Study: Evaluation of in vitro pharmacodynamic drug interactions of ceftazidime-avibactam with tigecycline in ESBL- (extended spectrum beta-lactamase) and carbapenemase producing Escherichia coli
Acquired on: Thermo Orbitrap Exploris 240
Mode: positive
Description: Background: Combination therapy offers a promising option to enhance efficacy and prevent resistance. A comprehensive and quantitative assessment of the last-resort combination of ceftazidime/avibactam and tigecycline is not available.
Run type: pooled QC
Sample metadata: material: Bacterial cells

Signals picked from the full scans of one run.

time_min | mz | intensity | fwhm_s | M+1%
5.48 | 69.070 | 7.3e6 | 8 | 6
5.48 | 313.195 | 2.8e6 | 16 | -
5.48 | 566.321 | 2.2e6 | 7 | 34
5.48 | 384.158 | 1.9e6 | 10 | 26
5.48 | 437.237 | 1.4e6 | 9 | 21
5.48 | 350.147 | 9.7e5 | 7 | -
5.48 | 288.191 | 9.5e5 | 13 | -
5.48 | 215.132 | 9.1e5 | 15 | -
5.48 | 379.205 | 8.7e5 | 10 | -
5.48 | 284.171 | 8.5e5 | 8 | -
5.48 | 215.132 | 8.3e5 | 10 | -
5.48 | 430.274 | 7.5e5 | 21 | -
5.48 | 398.169 | 7.4e5 | 9 | -
5.48 | 304.165 | 6.4e5 | 5 | -
5.49 | 164.070 | 5.5e6 | 12 | -
5.49 | 116.082 | 3.8e6 | 6 | -
5.49 | 453.211 | 2.7e6 | 11 | 19
5.49 | 132.099 | 2.2e6 | 7 | -
5.49 | 612.359 | 1.7e6 | 10 | 22
5.49 | 156.042 | 1.6e6 | 24 | -
5.49 | 677.407 | 1.6e6 | 7 | 34
5.49 | 132.123 | 1.5e6 | 12 | -
5.49 | 221.092 | 1.4e6 | 10 | 23
5.49 | 634.344 | 1.4e6 | 8 | 38
5.49 | 132.082 | 9.4e5 | 13 | -
5.49 | 226.147 | 8.4e5 | 7 | -
5.49 | 596.376 | 8.0e5 | 7 | 29
5.49 | 649.412 | 6.5e5 | 6 | -
5.51 | 233.161 | 5.1e6 | 7 | 10
5.51 | 132.106 | 3.0e6 | 5 | -
5.51 | 132.110 | 7.5e5 | 8 | -
5.51 | 537.339 | 7.1e5 | 7 | -
5.53 | 429.270 | 2.5e6 | 23 | -
5.53 | 640.402 | 1.0e6 | 10 | 44
5.53 | 121.084 | 6.1e5 | 25 | -
5.54 | 585.360 | 1.0e6 | 7 | -
5.54 | 574.344 | 7.7e5 | 7 | -
5.56 | 394.197 | 2.1e6 | 8 | 23
5.56 | 490.185 | 8.5e5 | 7 | -
5.57 | 209.128 | 6.3e6 | 14 | 16
5.57 | 343.234 | 1.9e6 | 9 | 20
5.57 | 575.321 | 1.7e6 | 10 | -
5.57 | 227.152 | 1.5e6 | 14 | 18
5.57 | 588.302 | 1.0e6 | 9 | 35
5.57 | 511.251 | 9.6e5 | 10 | -
5.57 | 322.176 | 8.8e5 | 8 | -
5.59 | 159.076 | 1.0e6 | 7 | -
5.60 | 212.139 | 2.0e6 | 9 | 12
5.60 | 669.360 | 1.1e6 | 6 | 32
5.62 | 444.213 | 6.2e6 | 7 | 29
5.62 | 596.339 | 2.2e6 | 11 | 30
5.62 | 373.160 | 1.5e6 | 18 | -
5.62 | 274.187 | 6.9e5 | 7 | -
5.63 | 589.322 | 1.0e6 | 6 | 34
5.63 | 644.331 | 9.7e5 | 7 | 30
5.63 | 344.192 | 8.5e5 | 8 | -
5.63 | 296.162 | 6.9e5 | 6 | -
5.65 | 70.065 | 3.9e6 | 16 | -
5.65 | 90.055 | 3.8e6 | 15 | -
5.65 | 521.260 | 9.2e5 | 7 | 30
5.67 | 408.213 | 1.2e6 | 8 | 17
5.68 | 118.088 | 4.4e6 | 4 | -
5.68 | 118.090 | 8.5e5 | 12 | -
5.70 | 297.155 | 9.3e5 | 7 | -
5.70 | 118.068 | 7.2e5 | 15 | -
5.71 | 452.250 | 4.1e6 | 6 | 20
5.71 | 118.083 | 1.9e6 | 15 | -
5.71 | 358.161 | 1.3e6 | 15 | 22
5.71 | 228.106 | 8.0e5 | 15 | -
5.71 | 118.081 | 6.6e5 | 7 | -
5.73 | 255.158 | 1.2e6 | 8 | -
5.73 | 123.084 | 7.7e5 | 50 | -
5.74 | 488.319 | 2.3e6 | 8 | 27
5.76 | 227.102 | 5.8e6 | 11 | -
5.76 | 454.265 | 9.7e5 | 9 | 42
5.77 | 216.136 | 4.2e6 | 6 | -
5.77 | 378.202 | 3.7e6 | 30 | -
5.77 | 377.185 | 1.5e6 | 7 | 19
5.79 | 70.065 | 6.0e6 | 10 | -
5.80 | 431.297 | 3.4e6 | 8 | 21
5.80 | 329.149 | 1.9e6 | 11 | 25
5.80 | 577.297 | 1.5e6 | 9 | 36
5.82 | 237.123 | 5.6e6 | 9 | 12
5.82 | 314.218 | 5.0e6 | 9 | 19
5.82 | 546.349 | 4.2e6 | 16 | 33
5.82 | 592.333 | 1.0e6 | 9 | 40
5.82 | 320.163 | 7.5e5 | 8 | -
5.84 | 169.133 | 1.5e6 | 8 | -
5.84 | 340.184 | 1.2e6 | 7 | -
5.84 | 329.134 | 1.0e6 | 15 | -
5.84 | 228.416 | 9.6e5 | 9 | -
5.85 | 356.158 | 2.0e6 | 7 | 22
5.87 | 370.173 | 7.8e5 | 15 | -
5.87 | 253.095 | 6.2e5 | 7 | -
5.88 | 146.117 | 5.3e6 | 4 | -
5.88 | 374.228 | 5.1e6 | 7 | 17
5.88 | 70.064 | 4.9e6 | 7 | 6
5.88 | 441.234 | 2.8e6 | 15 | 23
5.88 | 588.359 | 2.4e6 | 6 | 31
5.88 | 447.223 | 1.2e6 | 7 | -
5.88 | 106.050 | 7.4e5 | 6 | -
5.88 | 403.255 | 6.7e5 | 10 | -
5.90 | 141.066 | 2.4e6 | 7 | -
5.90 | 288.191 | 1.8e6 | 8 | -
5.90 | 182.081 | 1.7e6 | 10 | 12
5.90 | 603.370 | 1.0e6 | 7 | 34
5.90 | 324.132 | 7.2e5 | 7 | -
5.91 | 502.323 | 1.8e6 | 7 | 23
5.91 | 152.054 | 1.4e6 | 4 | -
5.91 | 74.060 | 9.2e5 | 5 | -
5.91 | 500.223 | 7.2e5 | 7 | -
5.93 | 500.307 | 2.9e6 | 8 | 25
5.93 | 566.317 | 1.9e6 | 6 | 30
5.93 | 571.344 | 1.8e6 | 7 | -
5.93 | 574.344 | 1.7e6 | 10 | -
5.93 | 136.076 | 1.1e6 | 6 | -
5.93 | 352.186 | 1.1e6 | 9 | -
5.93 | 273.155 | 1.0e6 | 14 | -
5.93 | 512.271 | 7.6e5 | 7 | -
5.93 | 352.132 | 6.2e5 | 5 | -
5.94 | 488.307 | 4.4e6 | 7 | 24
5.94 | 495.281 | 3.0e6 | 6 | 28
5.94 | 215.133 | 2.8e6 | 4 | -
5.94 | 302.150 | 1.8e6 | 6 | 23
5.94 | 611.375 | 1.2e6 | 9 | 26
5.94 | 559.344 | 1.1e6 | 6 | -
5.94 | 617.386 | 9.4e5 | 8 | -
5.96 | 274.176 | 3.3e6 | 7 | 14
5.96 | 630.316 | 1.2e6 | 6 | -
5.96 | 157.097 | 1.1e6 | 17 | -
5.96 | 144.102 | 1.1e6 | 9 | -
5.96 | 312.132 | 7.8e5 | 6 | -
5.96 | 213.160 | 7.2e5 | 17 | -
5.96 | 427.255 | 6.5e5 | 10 | -
5.98 | 471.281 | 5.8e6 | 20 | 24
5.98 | 76.076 | 2.9e6 | 8 | -
5.98 | 397.244 | 2.5e6 | 14 | 19
5.98 | 129.102 | 9.0e5 | 16 | -
5.98 | 217.097 | 7.5e5 | 7 | -
5.98 | 497.260 | 6.4e5 | 8 | -
5.99 | 357.213 | 5.1e6 | 7 | 22
5.99 | 131.118 | 4.0e6 | 9 | -
5.99 | 247.100 | 1.4e6 | 7 | -
5.99 | 643.347 | 1.1e6 | 7 | 36
5.99 | 681.384 | 8.5e5 | 8 | 42
5.99 | 395.169 | 6.8e5 | 7 | -
5.99 | 247.056 | 6.1e5 | 7 | -
6.01 | 578.321 | 2.9e6 | 7 | 26
6.01 | 603.316 | 1.1e6 | 6 | -
6.01 | 344.145 | 9.1e5 | 12 | -
6.01 | 706.379 | 6.3e5 | 7 | -
6.02 | 471.292 | 2.3e6 | 6 | 21
6.02 | 248.110 | 1.9e6 | 7 | -
6.02 | 61.011 | 1.9e6 | 5 | -
6.02 | 543.313 | 1.6e6 | 9 | 29
6.02 | 606.316 | 6.6e5 | 9 | -
6.04 | 201.123 | 6.6e6 | 8 | 12
6.04 | 699.340 | 6.5e6 | 6 | 33
6.04 | 173.128 | 5.7e6 | 8 | 9
6.04 | 511.287 | 3.4e6 | 11 | 25
6.04 | 721.322 | 2.8e6 | 7 | 32
6.04 | 358.161 | 2.1e6 | 7 | 24
6.04 | 150.054 | 1.7e6 | 6 | -
6.04 | 248.108 | 1.6e6 | 7 | -
6.04 | 737.296 | 1.1e6 | 6 | 34
6.04 | 355.161 | 1.0e6 | 7 | -
6.04 | 150.052 | 7.2e5 | 6 | -
6.04 | 66.253 | 7.0e5 | 3 | -
6.04 | 61.778 | 7.0e5 | 6 | -
6.04 | 461.242 | 6.8e5 | 9 | -
6.05 | 552.251 | 7.5e6 | 5 | 25
6.05 | 372.156 | 6.8e6 | 9 | 16
6.05 | 655.314 | 3.5e6 | 6 | 26
6.05 | 628.300 | 1.0e6 | 7 | 28
6.05 | 376.153 | 9.4e5 | 8 | -
6.05 | 247.122 | 9.0e5 | 6 | -
6.05 | 247.096 | 7.9e5 | 7 | -
6.05 | 351.172 | 7.6e5 | 11 | -
6.05 | 566.300 | 6.6e5 | 11 | -
6.05 | 72.079 | 6.5e5 | 10 | -
6.05 | 401.185 | 6.2e5 | 7 | -
6.07 | 575.321 | 1.7e6 | 8 | 36
6.07 | 677.296 | 1.6e6 | 6 | 38
6.07 | 152.062 | 1.2e6 | 9 | -
6.07 | 105.056 | 1.2e6 | 12 | -
6.07 | 693.270 | 7.0e5 | 6 | -
6.07 | 445.265 | 6.4e5 | 7 | -
6.08 | 520.279 | 5.2e6 | 10 | 26
6.08 | 150.062 | 2.4e6 | 10 | -
6.08 | 328.130 | 2.2e6 | 6 | -
6.08 | 532.279 | 2.1e6 | 9 | 30
6.08 | 138.048 | 1.9e6 | 11 | -
6.08 | 611.288 | 9.5e5 | 6 | -
6.08 | 150.032 | 7.5e5 | 15 | -
6.08 | 633.270 | 6.7e5 | 5 | 54
6.08 | 134.031 | 6.2e5 | 9 | -
6.10 | 344.104 | 4.1e6 | 6 | 18
6.10 | 378.202 | 3.9e6 | 9 | 22
6.10 | 102.055 | 3.7e6 | 13 | -
6.10 | 531.295 | 1.4e6 | 6 | 23
